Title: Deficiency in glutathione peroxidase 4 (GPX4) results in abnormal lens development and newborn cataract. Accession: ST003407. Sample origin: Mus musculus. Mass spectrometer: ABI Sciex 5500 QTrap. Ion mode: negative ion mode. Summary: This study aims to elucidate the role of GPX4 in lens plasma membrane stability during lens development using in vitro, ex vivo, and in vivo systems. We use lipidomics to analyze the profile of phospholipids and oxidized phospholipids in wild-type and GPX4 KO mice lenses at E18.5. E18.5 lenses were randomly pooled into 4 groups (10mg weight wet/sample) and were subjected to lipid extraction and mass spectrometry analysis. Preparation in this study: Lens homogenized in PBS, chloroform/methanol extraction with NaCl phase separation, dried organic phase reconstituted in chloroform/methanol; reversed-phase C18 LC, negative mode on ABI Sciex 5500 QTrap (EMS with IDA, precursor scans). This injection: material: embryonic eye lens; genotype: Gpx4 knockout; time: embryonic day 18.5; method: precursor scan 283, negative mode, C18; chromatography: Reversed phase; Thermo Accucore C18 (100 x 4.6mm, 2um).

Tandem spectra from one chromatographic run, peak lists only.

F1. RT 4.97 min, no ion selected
"788.0","8"
"489.3","100"
"409.4","17"

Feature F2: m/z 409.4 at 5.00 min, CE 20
"391.0","24"
"389.9","14"
"389.0","100"
"369.0","62"
"349.0","52"
"345.0","10"
"342.9","11"
"341.0","30"
"339.1","19"
"329.0","53"
"325.0","39"
"321.0","32"
"309.0","32"
"305.0","67"
"303.0","18"
"301.0","46"
"287.1","15"
"267.0","11"
"265.0","22"
"245.1","21"
"225.1","13"
"131.0","12"

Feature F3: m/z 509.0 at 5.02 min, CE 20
"508.9","100"
"488.9","37"
"468.9","22"
"448.9","12"
"428.9","16"
"425.0","12"
"422.9","9"
"409.0","18"
"405.0","21"
"400.9","8"
"388.9","16"
"385.0","25"
"365.0","19"
"345.0","30"
"343.0","8"
"341.0","9"
"324.9","12"
"317.0","12"
"309.0","8"
"306.9","10"
"305.0","9"
"300.9","8"

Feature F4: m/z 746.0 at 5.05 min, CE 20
"746.3","25"
"746.1","32"
"745.9","100"
"725.9","43"
"705.8","27"
"685.8","51"
"681.8","32"
"665.9","42"
"645.8","27"
"602.1","28"
"581.9","52"
"541.9","41"
"521.9","37"
"513.9","25"
"513.0","27"
"457.9","29"
"423.0","27"
"409.0","33"
"392.0","46"
"389.0","24"
"370.0","26"
"356.0","26"

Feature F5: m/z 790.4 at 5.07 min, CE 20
"772.9","38"
"730.9","37"
"703.4","72"
"690.9","41"
"683.0","51"
"624.8","45"
"596.9","34"
"586.9","34"
"509.1","39"
"507.0","45"
"492.3","33"
"453.0","61"
"439.2","41"
"438.2","84"
"421.4","100"
"421.2","91"
"420.2","100"
"419.2","45"
"410.9","55"
"317.0","38"
"311.1","59"
"301.0","34"

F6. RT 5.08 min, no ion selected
"488.6","100"
"480.7","50"

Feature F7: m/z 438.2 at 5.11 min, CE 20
"438.0","100"
"419.9","13"
"418.0","13"
"397.9","13"
"377.9","25"
"358.0","14"
"354.1","7"
"338.0","8"
"334.0","17"
"333.1","5"
"330.1","12"
"317.9","5"
"314.0","8"
"306.0","7"
"303.9","8"
"300.3","12"
"294.0","9"
"265.1","28"
"242.0","7"
"185.1","9"
"153.0","7"
"121.0","7"

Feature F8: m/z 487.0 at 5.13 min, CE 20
"486.9","100"
"466.9","51"
"447.0","35"
"426.9","21"
"418.9","21"
"407.0","57"
"388.9","16"
"386.9","22"
"382.9","17"
"381.0","12"
"379.0","15"
"363.0","30"
"361.0","26"
"347.0","20"
"343.0","50"
"341.0","22"
"339.0","20"
"323.0","80"
"317.0","26"
"305.0","13"
"303.0","42"
"299.0","12"

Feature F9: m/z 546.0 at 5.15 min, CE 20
"545.9","64"
"525.9","19"
"506.0","34"
"485.9","19"
"478.2","48"
"439.9","15"
"425.9","12"
"402.0","15"
"342.0","13"
"338.0","21"
"330.9","12"
"318.0","16"
"314.1","19"
"313.0","12"
"302.1","16"
"299.2","16"
"281.3","100"
"269.0","24"
"249.0","42"
"243.0","18"
"229.0","18"
"196.1","12"

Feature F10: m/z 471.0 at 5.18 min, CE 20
"470.9","100"
"450.9","39"
"430.9","27"
"410.9","19"
"390.9","21"
"383.0","12"
"371.0","13"
"367.0","7"
"364.9","7"
"351.0","14"
"349.0","10"
"347.0","17"
"331.0","15"
"327.0","19"
"319.0","13"
"317.0","6"
"310.9","7"
"307.0","26"
"303.0","9"
"301.0","12"
"299.2","10"
"299.0","9"

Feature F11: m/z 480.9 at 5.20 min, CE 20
"481.2","65"
"480.9","100"
"460.9","54"
"440.9","76"
"420.9","45"
"400.9","26"
"396.9","24"
"390.9","22"
"381.0","32"
"377.0","28"
"373.0","32"
"356.9","62"
"347.1","28"
"337.0","28"
"333.0","26"
"317.0","49"
"301.1","26"
"300.2","24"
"299.2","54"
"297.1","44"
"256.2","37"
"255.2","31"

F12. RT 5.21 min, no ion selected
"548.6","8"
"489.3","100"
"427.0","24"

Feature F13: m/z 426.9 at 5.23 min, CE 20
"427.0","100"
"406.9","34"
"387.5","3"
"386.9","20"
"378.9","4"
"367.0","20"
"347.3","4"
"347.0","21"
"343.0","10"
"340.9","4"
"323.0","8"
"318.9","5"
"315.3","3"
"307.1","15"
"303.0","6"
"300.9","4"
"299.0","3"
"259.1","4"
"257.1","6"
"227.0","3"
"197.1","3"
"173.2","3"

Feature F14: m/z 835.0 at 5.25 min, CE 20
"834.9","63"
"734.9","26"
"675.0","22"
"668.9","22"
"666.9","22"
"610.9","30"
"608.9","35"
"587.1","17"
"574.8","17"
"538.8","65"
"497.0","59"
"478.9","22"
"476.8","33"
"464.9","37"
"457.0","17"
"423.0","17"
"408.9","22"
"405.0","26"
"379.0","17"
"372.9","100"
"319.0","30"
"305.1","17"

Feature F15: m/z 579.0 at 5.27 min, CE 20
"578.9","100"
"561.0","18"
"558.9","32"
"538.9","22"
"518.9","16"
"499.0","14"
"478.9","14"
"458.9","24"
"455.0","25"
"434.9","42"
"415.0","33"
"395.0","28"
"391.0","17"
"375.0","36"
"369.0","15"
"367.0","15"
"355.0","31"
"349.0","14"
"327.0","19"
"318.9","15"
"315.0","15"
"299.1","16"

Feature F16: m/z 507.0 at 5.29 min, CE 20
"506.9","100"
"486.9","50"
"466.9","35"
"446.9","25"
"426.9","19"
"406.9","20"
"387.0","13"
"382.9","21"
"363.0","16"
"359.0","15"
"353.0","12"
"343.0","20"
"341.0","13"
"333.0","9"
"325.0","12"
"323.0","14"
"321.0","13"
"315.0","14"
"311.0","11"
"299.0","10"
"282.2","70"
"281.3","50"

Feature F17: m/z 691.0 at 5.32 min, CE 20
"690.9","100"
"670.9","69"
"650.9","19"
"631.0","54"
"610.8","20"
"590.9","54"
"570.9","18"
"550.9","21"
"546.9","59"
"526.9","34"
"524.9","30"
"510.9","23"
"486.9","28"
"448.9","19"
"443.0","22"
"437.0","18"
"426.9","24"
"421.0","21"
"399.0","27"
"392.9","20"
"382.9","23"
"305.0","17"

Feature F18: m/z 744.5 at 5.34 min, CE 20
"744.9","100"
"684.9","30"
"644.9","43"
"637.0","36"
"596.8","61"
"537.9","38"
"520.0","38"
"501.0","54"
"490.9","54"
"467.0","32"
"464.9","27"
"456.9","45"
"450.9","27"
"434.0","29"
"405.0","29"
"375.1","46"
"367.0","68"
"360.9","29"
"353.1","32"
"349.0","32"
"323.0","34"
"319.1","54"

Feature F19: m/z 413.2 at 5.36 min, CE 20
"412.9","100"
"394.9","15"
"393.2","7"
"392.9","19"
"372.9","30"
"369.0","5"
"365.0","6"
"353.0","22"
"333.0","20"
"327.0","8"
"325.1","14"
"317.0","14"
"309.0","14"
"307.0","11"
"305.0","11"
"287.1","5"
"285.0","9"
"269.0","12"
"264.9","7"
"249.1","6"
"240.9","8"
"229.1","8"

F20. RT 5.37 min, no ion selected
"663.2","4"
"489.2","100"
"404.2","6"

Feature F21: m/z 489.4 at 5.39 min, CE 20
"489.2","5"
"471.1","1"
"468.9","3"
"449.0","4"
"428.9","2"
"408.9","3"
"389.0","2"
"369.0","2"
"365.0","1"
"361.1","1"
"359.2","1"
"345.0","2"
"343.1","1"
"327.0","1"
"325.0","2"
"321.0","1"
"305.0","2"
"285.0","1"
"283.1","100"

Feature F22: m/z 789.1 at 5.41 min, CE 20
"788.8","21"
"768.9","38"
"702.4","68"
"701.5","21"
"684.8","25"
"668.9","27"
"644.9","36"
"605.0","36"
"604.9","31"
"582.9","24"
"569.0","28"
"544.9","22"
"507.0","25"
"505.0","20"
"438.2","41"
"437.2","100"
"420.2","38"
"419.2","24"
"416.9","34"
"403.0","25"
"396.9","24"
"334.9","21"

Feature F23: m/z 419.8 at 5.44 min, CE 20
"420.0","100"
"402.0","16"
"399.9","50"
"380.0","49"
"376.0","14"
"360.0","22"
"340.0","27"
"336.0","17"
"332.1","11"
"328.3","10"
"328.0","9"
"316.0","12"
"311.9","14"
"307.9","14"
"295.9","15"
"276.0","10"
"247.0","17"
"201.2","21"
"200.1","22"
"173.1","16"
"172.1","33"
"113.0","12"

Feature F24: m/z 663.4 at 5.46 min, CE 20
"663.2","91"
"663.1","100"
"642.9","52"
"518.9","72"
"499.0","54"
"488.9","50"
"487.1","72"
"480.0","43"
"478.9","78"
"476.9","41"
"454.9","65"
"415.0","57"
"406.9","54"
"398.2","63"
"390.9","48"
"386.9","41"
"373.0","46"
"371.2","39"
"363.9","48"
"356.9","98"
"349.0","39"
"283.1","87"

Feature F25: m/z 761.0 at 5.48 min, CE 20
"760.9","100"
"742.8","38"
"740.9","63"
"700.8","40"
"600.9","50"
"577.0","29"
"566.8","29"
"560.9","29"
"556.8","52"
"540.9","29"
"532.9","37"
"516.8","59"
"514.9","34"
"512.9","32"
"496.9","60"
"474.9","44"
"431.0","34"
"429.0","35"
"399.0","50"
"337.9","39"
"317.0","80"
"298.9","44"

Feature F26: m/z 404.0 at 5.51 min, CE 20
"403.9","100"
"384.2","4"
"383.9","18"
"364.1","21"
"360.0","4"
"358.2","5"
"343.9","18"
"340.0","11"
"338.1","4"
"336.1","5"
"323.9","15"
"320.1","5"
"318.0","7"
"311.0","3"
"304.0","16"
"300.0","10"
"280.0","4"
"275.9","7"
"275.0","4"
"253.0","3"
"231.0","3"
"193.1","4"

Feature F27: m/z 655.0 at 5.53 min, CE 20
"655.3","100"
"654.9","37"
"634.9","14"
"614.9","18"
"594.9","11"
"550.9","8"
"501.0","7"
"491.0","14"
"449.2","29"
"437.2","97"
"431.0","6"
"429.0","9"
"424.9","6"
"410.9","8"
"395.2","32"
"391.0","7"
"377.2","10"
"375.0","6"
"357.1","7"
"347.2","79"
"339.1","5"
"301.0","6"

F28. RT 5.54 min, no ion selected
"517.0","100"
"489.2","94"
"480.3","67"

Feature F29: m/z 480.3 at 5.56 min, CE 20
"480.3","19"
"460.9","9"
"440.9","9"
"439.9","9"
"434.9","7"
"434.7","13"
"422.8","11"
"420.0","9"
"417.0","8"
"412.7","13"
"381.0","8"
"353.9","12"
"336.0","8"
"316.1","8"
"307.0","9"
"296.0","7"
"283.6","8"
"283.2","100"
"265.2","8"
"255.2","37"
"242.1","7"
"113.2","7"

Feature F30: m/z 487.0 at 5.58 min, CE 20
"486.9","100"
"467.0","47"
"446.9","36"
"427.0","46"
"406.9","26"
"390.8","18"
"387.0","21"
"382.9","14"
"381.0","21"
"367.0","19"
"363.0","15"
"360.9","10"
"357.1","11"
"347.0","18"
"343.0","54"
"340.9","21"
"338.9","13"
"323.0","56"
"319.0","14"
"317.0","11"
"303.0","53"
"301.0","21"

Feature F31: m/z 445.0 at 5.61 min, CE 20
"445.4","8"
"445.0","100"
"427.0","11"
"424.9","35"
"404.9","40"
"384.9","42"
"377.0","10"
"365.0","20"
"356.9","8"
"354.8","8"
"352.9","10"
"345.0","16"
"341.0","24"
"325.0","9"
"321.0","13"
"317.0","9"
"311.0","10"
"301.0","19"
"299.1","9"
"293.0","9"
"278.9","10"
"207.0","10"

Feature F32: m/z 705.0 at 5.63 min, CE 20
"704.9","100"
"684.9","37"
"664.9","30"
"644.9","23"
"624.9","23"
"605.0","16"
"598.9","13"
"584.9","25"
"560.9","13"
"544.9","17"
"540.9","27"
"538.9","13"
"521.0","23"
"511.1","14"
"500.9","17"
"480.9","20"
"460.9","21"
"440.9","14"
"416.9","17"
"405.0","15"
"371.0","14"
"363.0","13"

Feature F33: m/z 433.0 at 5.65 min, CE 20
"432.9","75"
"413.0","35"
"392.9","33"
"372.9","21"
"365.0","8"
"353.0","13"
"348.9","8"
"345.0","7"
"341.0","14"
"333.0","12"
"331.0","7"
"329.0","12"
"327.1","7"
"313.0","9"
"309.0","29"
"307.0","11"
"305.0","11"
"269.0","6"
"241.0","7"
"214.1","100"
"172.1","83"
"156.1","6"

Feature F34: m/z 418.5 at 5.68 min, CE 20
"398.9","72"
"378.9","100"
"359.7","16"
"358.9","85"
"354.9","34"
"350.9","16"
"339.0","43"
"335.0","35"
"333.0","19"
"331.0","26"
"319.0","57"
"315.2","17"
"314.9","21"
"313.0","18"
"311.0","14"
"299.0","14"
"295.0","25"
"266.9","17"
"255.0","27"
"245.0","18"
"181.0","34"
"161.2","23"

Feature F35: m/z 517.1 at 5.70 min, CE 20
"516.9","100"
"496.9","20"
"476.9","68"
"456.9","53"
"437.0","50"
"419.1","16"
"412.9","17"
"396.9","19"
"393.0","19"
"380.9","19"
"372.9","21"
"353.0","17"
"351.0","25"
"349.0","22"
"333.0","23"
"325.0","16"
"323.0","22"
"311.2","18"
"310.9","16"
"309.0","26"
"307.0","28"
"299.0","19"

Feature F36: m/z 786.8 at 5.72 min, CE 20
"786.9","97"
"766.9","38"
"746.9","38"
"723.2","38"
"706.8","50"
"699.3","46"
"686.9","45"
"621.0","42"
"603.0","41"
"582.9","57"
"578.9","64"
"562.9","40"
"522.9","52"
"505.0","51"
"470.9","52"
"455.0","34"
"435.2","100"
"433.2","33"
"417.2","94"
"325.0","39"
"317.0","41"
"281.2","82"

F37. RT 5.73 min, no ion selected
"508.5","3"
"501.8","14"
"480.2","100"
"432.8","29"

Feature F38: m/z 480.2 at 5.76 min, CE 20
"480.2","14"
"479.9","3"
"459.9","2"
"439.9","1"
"420.0","2"
"412.7","1"
"406.2","2"
"400.0","1"
"379.9","1"
"376.0","1"
"338.1","1"
"336.0","1"
"316.0","1"
"283.3","100"
"255.3","3"
"214.1","1"
"196.1","3"
"172.1","1"
"140.1","1"

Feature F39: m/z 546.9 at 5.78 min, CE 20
"547.0","100"
"526.9","47"
"506.9","43"
"486.9","33"
"466.9","39"
"440.9","16"
"426.9","26"
"422.9","34"
"403.0","30"
"398.9","21"
"383.0","39"
"381.0","29"
"363.0","56"
"361.0","15"
"359.0","22"
"355.0","26"
"351.0","16"
"342.9","43"
"341.0","20"
"334.9","18"
"323.0","23"
"315.1","22"

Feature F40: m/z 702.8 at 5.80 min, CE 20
"702.9","100"
"682.8","21"
"663.0","29"
"622.9","32"
"602.9","26"
"585.1","22"
"580.9","23"
"577.0","27"
"562.9","21"
"559.0","38"
"538.9","21"
"502.9","20"
"492.9","24"
"486.9","29"
"474.9","23"
"470.9","26"
"458.9","39"
"452.8","31"
"434.9","24"
"419.0","21"
"354.9","21"
"298.9","21"

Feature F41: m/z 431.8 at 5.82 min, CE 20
"431.9","100"
"413.8","40"
"411.9","31"
"391.9","18"
"368.0","5"
"352.0","5"
"346.0","10"
"332.0","12"
"325.9","4"
"316.1","7"
"304.0","7"
"286.1","4"
"268.0","10"
"259.0","7"
"199.1","4"
"195.1","19"
"180.9","7"
"175.0","41"
"172.1","5"
"155.3","8"
"155.0","4"
"113.1","4"

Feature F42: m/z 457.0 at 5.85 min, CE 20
"456.9","100"
"436.9","42"
"416.9","33"
"396.9","41"
"389.0","8"
"377.0","25"
"373.0","10"
"357.0","21"
"352.9","13"
"351.1","10"
"337.0","17"
"333.0","23"
"331.0","10"
"328.9","8"
"315.0","9"
"313.2","8"
"313.0","18"
"311.0","10"
"309.0","13"
"301.0","10"
"293.0","8"
"153.2","9"

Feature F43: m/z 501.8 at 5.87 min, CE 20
"502.1","100"
"501.9","58"
"482.0","49"
"461.9","15"
"441.9","50"
"421.9","23"
"402.0","28"
"387.9","17"
"381.9","26"
"377.9","21"
"361.9","24"
"337.9","21"
"329.1","23"
"328.0","11"
"320.0","11"
"318.0","32"
"312.1","19"
"310.0","12"
"298.1","49"
"225.1","19"
"204.1","15"
"117.0","11"

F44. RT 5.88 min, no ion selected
"519.8","75"
"498.0","75"
"480.9","100"
"410.9","39"

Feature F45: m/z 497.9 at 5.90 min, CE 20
"498.0","100"
"477.9","35"
"457.9","15"
"437.9","17"
"417.9","23"
"414.0","9"
"399.9","10"
"398.0","12"
"392.0","13"
"378.0","10"
"374.0","14"
"370.0","9"
"368.0","8"
"355.9","22"
"354.0","17"
"352.0","10"
"338.0","8"
"334.0","28"
"325.1","79"
"282.2","13"
"249.0","7"
"161.1","8"

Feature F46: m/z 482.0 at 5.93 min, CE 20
"482.3","45"
"481.9","63"
"462.0","28"
"441.9","28"
"431.1","12"
"421.9","24"
"417.7","9"
"413.8","20"
"394.0","9"
"382.0","19"
"378.0","17"
"374.0","13"
"362.0","18"
"358.0","12"
"355.9","10"
"318.0","12"
"309.1","14"
"284.2","10"
"249.0","9"
"245.0","13"
"225.0","57"
"205.0","100"

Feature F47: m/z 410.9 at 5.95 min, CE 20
"410.9","100"
"390.9","52"
"371.0","31"
"363.0","6"
"351.0","43"
"333.0","6"
"330.9","11"
"327.0","8"
"323.0","17"
"321.0","6"
"311.0","13"
"308.9","6"
"307.0","22"
"305.1","13"
"303.0","12"
"301.0","6"
"287.0","6"
"277.2","9"
"271.1","6"
"266.9","7"
"227.1","7"
"131.1","9"

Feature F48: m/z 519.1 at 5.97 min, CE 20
"519.2","32"
"518.9","100"
"498.9","69"
"478.9","42"
"473.1","50"
"458.9","31"
"434.9","25"
"420.9","26"
"414.9","39"
"398.9","36"
"394.9","57"
"378.9","30"
"375.0","66"
"355.4","24"
"355.0","77"
"353.0","28"
"335.0","75"
"331.1","30"
"329.0","31"
"315.0","69"
"307.0","32"
"305.0","28"

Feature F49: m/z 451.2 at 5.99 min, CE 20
"451.0","100"
"430.9","27"
"410.9","35"
"405.9","9"
"405.2","20"
"391.0","49"
"382.9","7"
"370.9","19"
"351.0","18"
"347.0","8"
"343.0","15"
"341.1","10"
"331.0","16"
"327.0","34"
"323.0","11"
"311.0","8"
"307.0","42"
"299.0","19"
"287.0","8"
"267.0","7"
"261.0","8"
"129.0","11"

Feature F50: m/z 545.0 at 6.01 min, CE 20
"544.9","100"
"525.0","54"
"504.9","77"
"484.9","43"
"444.9","29"
"441.0","13"
"424.9","22"
"420.9","30"
"418.9","14"
"416.9","20"
"405.0","17"
"400.9","36"
"398.9","22"
"397.0","15"
"389.0","15"
"384.9","14"
"381.0","23"
"361.0","27"
"357.0","21"
"355.0","16"
"343.0","14"
"341.0","24"

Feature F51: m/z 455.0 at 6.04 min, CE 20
"454.9","100"
"436.9","8"
"434.9","40"
"414.9","26"
"395.0","34"
"375.0","17"
"367.0","12"
"355.0","21"
"351.0","15"
"349.0","8"
"347.0","9"
"337.2","8"
"335.0","21"
"333.0","6"
"331.0","29"
"329.0","10"
"325.2","7"
"319.0","7"
"311.5","6"
"311.0","36"
"307.0","10"
"291.0","12"

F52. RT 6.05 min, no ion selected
"552.2","18"
"508.5","5"
"480.2","100"
"448.7","36"
"421.7","28"
"412.3","36"

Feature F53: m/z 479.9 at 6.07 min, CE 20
"480.2","14"
"479.9","7"
"462.2","2"
"461.7","2"
"459.9","5"
"440.4","2"
"439.9","4"
"419.9","2"
"393.9","2"
"393.7","4"
"379.9","2"
"375.8","2"
"336.1","2"
"334.0","2"
"307.0","4"
"283.3","100"
"265.3","4"
"263.0","2"
"216.1","2"
"214.1","5"
"203.1","2"
"172.1","2"

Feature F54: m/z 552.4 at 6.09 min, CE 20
"552.2","53"
"534.8","8"
"511.9","5"
"492.3","46"
"472.9","6"
"452.9","9"
"428.0","5"
"406.9","6"
"403.2","5"
"388.9","4"
"385.0","5"
"373.1","7"
"369.0","8"
"365.2","4"
"359.1","7"
"341.0","4"
"328.0","4"
"320.0","8"
"319.0","7"
"314.9","4"
"283.3","100"
"227.1","4"

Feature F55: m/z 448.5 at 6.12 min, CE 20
"448.1","19"
"430.8","28"
"429.0","100"
"412.7","92"
"408.9","64"
"388.9","62"
"385.0","19"
"368.9","49"
"361.0","19"
"353.0","16"
"348.9","24"
"345.0","31"
"343.0","18"
"341.0","17"
"334.9","36"
"329.0","23"
"325.0","54"
"323.0","41"
"317.0","51"
"307.0","16"
"305.0","55"
"303.0","21"

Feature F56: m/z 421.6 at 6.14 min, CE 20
"422.0","100"
"401.9","27"
"381.9","17"
"375.8","28"
"361.9","29"
"361.0","18"
"354.0","49"
"353.0","29"
"342.0","19"
"338.0","20"
"318.0","18"
"314.0","9"
"308.1","10"
"302.0","11"
"298.0","11"
"283.3","33"
"247.1","9"
"219.2","11"
"185.1","11"
"165.1","22"
"157.5","15"
"137.0","20"

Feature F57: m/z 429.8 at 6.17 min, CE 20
"429.9","100"
"412.0","6"
"409.9","22"
"389.9","30"
"370.0","26"
"367.0","7"
"350.0","9"
"346.0","13"
"344.1","6"
"341.9","14"
"330.0","18"
"322.1","6"
"306.0","8"
"271.2","17"
"257.0","16"
"237.0","6"
"213.0","9"
"197.0","6"
"193.0","16"
"173.1","10"
"153.0","20"
"114.1","6"

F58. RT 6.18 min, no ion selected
"646.8","51"
"552.8","15"
"518.4","13"
"480.3","100"
"472.3","72"
"454.3","30"
"433.4","11"
"424.8","32"

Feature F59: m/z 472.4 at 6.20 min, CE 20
"472.4","8"
"455.0","13"
"453.4","7"
"452.9","32"
"432.9","27"
"413.0","24"
"408.8","10"
"395.1","7"
"389.0","10"
"384.9","6"
"373.0","28"
"348.9","12"
"347.0","7"
"335.1","10"
"329.0","35"
"319.0","13"
"308.9","7"
"307.4","10"
"307.0","9"
"305.0","19"
"302.9","9"
"283.2","100"

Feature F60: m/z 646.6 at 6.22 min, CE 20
"646.9","12"
"628.9","7"
"626.9","6"
"606.9","4"
"586.9","8"
"526.8","9"
"521.0","6"
"506.9","8"
"473.8","23"
"473.2","100"
"462.9","10"
"450.9","5"
"447.0","4"
"443.0","14"
"426.9","4"
"422.9","8"
"414.9","9"
"403.1","5"
"371.0","4"
"356.0","4"
"256.2","8"
"238.2","12"

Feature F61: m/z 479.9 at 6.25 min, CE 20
"480.2","11"
"479.9","5"
"461.9","1"
"459.9","4"
"439.9","2"
"436.2","2"
"419.9","2"
"380.0","3"
"329.0","2"
"316.0","2"
"312.1","2"
"307.0","1"
"299.2","1"
"298.0","1"
"283.9","2"
"283.3","100"
"214.1","1"
"196.0","2"
"140.0","1"

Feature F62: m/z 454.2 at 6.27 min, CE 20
"454.2","54"
"453.9","100"
"434.0","14"
"413.9","52"
"408.2","16"
"393.9","18"
"385.8","21"
"373.9","19"
"353.9","29"
"350.1","20"
"324.0","10"
"323.0","24"
"316.0","10"
"311.1","22"
"306.0","10"
"300.1","18"
"298.0","14"
"217.1","10"
"214.2","27"
"201.0","10"
"194.9","18"
"129.0","30"

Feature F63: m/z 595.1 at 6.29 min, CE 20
"594.9","100"
"574.9","20"
"554.9","24"
"535.0","28"
"514.9","28"
"495.0","16"
"488.9","16"
"470.9","21"
"466.8","22"
"454.9","15"
"450.9","27"
"430.9","25"
"412.9","15"
"411.0","35"
"393.0","18"
"391.0","37"
"377.0","19"
"371.0","33"
"369.0","17"
"355.0","21"
"347.0","20"
"319.0","14"
